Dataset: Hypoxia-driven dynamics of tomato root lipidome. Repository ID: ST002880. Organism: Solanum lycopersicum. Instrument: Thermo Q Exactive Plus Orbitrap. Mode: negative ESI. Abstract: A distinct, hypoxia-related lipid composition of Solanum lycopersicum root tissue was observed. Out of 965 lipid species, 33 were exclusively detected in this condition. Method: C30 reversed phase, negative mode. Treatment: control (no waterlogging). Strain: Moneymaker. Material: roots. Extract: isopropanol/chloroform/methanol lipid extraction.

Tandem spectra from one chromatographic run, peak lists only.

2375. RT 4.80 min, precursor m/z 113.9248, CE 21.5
ProductMz, Relative intensity
68.9942, 35
69.9975, 29
97.9300, 10
113.9248, 100

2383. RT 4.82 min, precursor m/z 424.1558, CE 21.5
ProductMz, Relative intensity
68.0911, 2
99.9242, 69
100.9320, 20
115.9193, 45
116.9271, 5
144.9222, 49
375.1251, 2
379.1085, 4
379.1579, 100
393.1381, 3

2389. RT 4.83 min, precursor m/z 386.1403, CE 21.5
ProductMz, Relative intensity
67.9249, 14
99.9242, 56
100.9320, 26
115.9190, 28
144.9221, 56
341.1425, 100

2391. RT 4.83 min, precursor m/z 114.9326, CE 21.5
ProductMz, Relative intensity
68.9940, 19
97.9297, 10
99.9242, 84
114.9327, 100

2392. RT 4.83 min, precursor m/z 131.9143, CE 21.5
ProductMz, Relative intensity
71.2286, 4
71.2321, 3
99.9242, 16
100.9321, 6
115.9193, 100

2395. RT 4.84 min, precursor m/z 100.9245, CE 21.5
ProductMz, Relative intensity
71.0466, 3
71.0509, 5
73.9405, 1
97.8680, 1
100.9245, 100

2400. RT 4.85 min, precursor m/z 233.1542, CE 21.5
ProductMz, Relative intensity
83.0485, 2
107.0164, 1
176.2290, 1
179.8647, 2
216.8342, 1
233.1542, 100

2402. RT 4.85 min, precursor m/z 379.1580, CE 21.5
ProductMz, Relative intensity
70.0464, 2
70.0506, 10
99.9244, 7
100.9319, 2
115.9191, 1
116.9272, 8
210.1552, 1
335.1693, 1
361.1468, 2
362.2914, 1
375.1260, 3
379.1578, 100

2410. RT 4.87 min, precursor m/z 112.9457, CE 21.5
ProductMz, Relative intensity
68.9942, 100

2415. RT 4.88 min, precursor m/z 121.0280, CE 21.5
ProductMz, Relative intensity
58.2969, 3
66.8853, 3
70.8610, 20
78.3986, 3
110.6293, 3
121.0281, 100

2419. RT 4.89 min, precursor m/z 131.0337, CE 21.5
ProductMz, Relative intensity
72.9419, 7
85.0643, 10
87.0437, 20
99.9242, 80
102.9843, 9
113.9249, 100
131.0336, 13

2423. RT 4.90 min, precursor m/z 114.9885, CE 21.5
ProductMz, Relative intensity
68.9942, 16
71.0485, 2
97.9298, 8
99.9243, 100
114.9884, 3
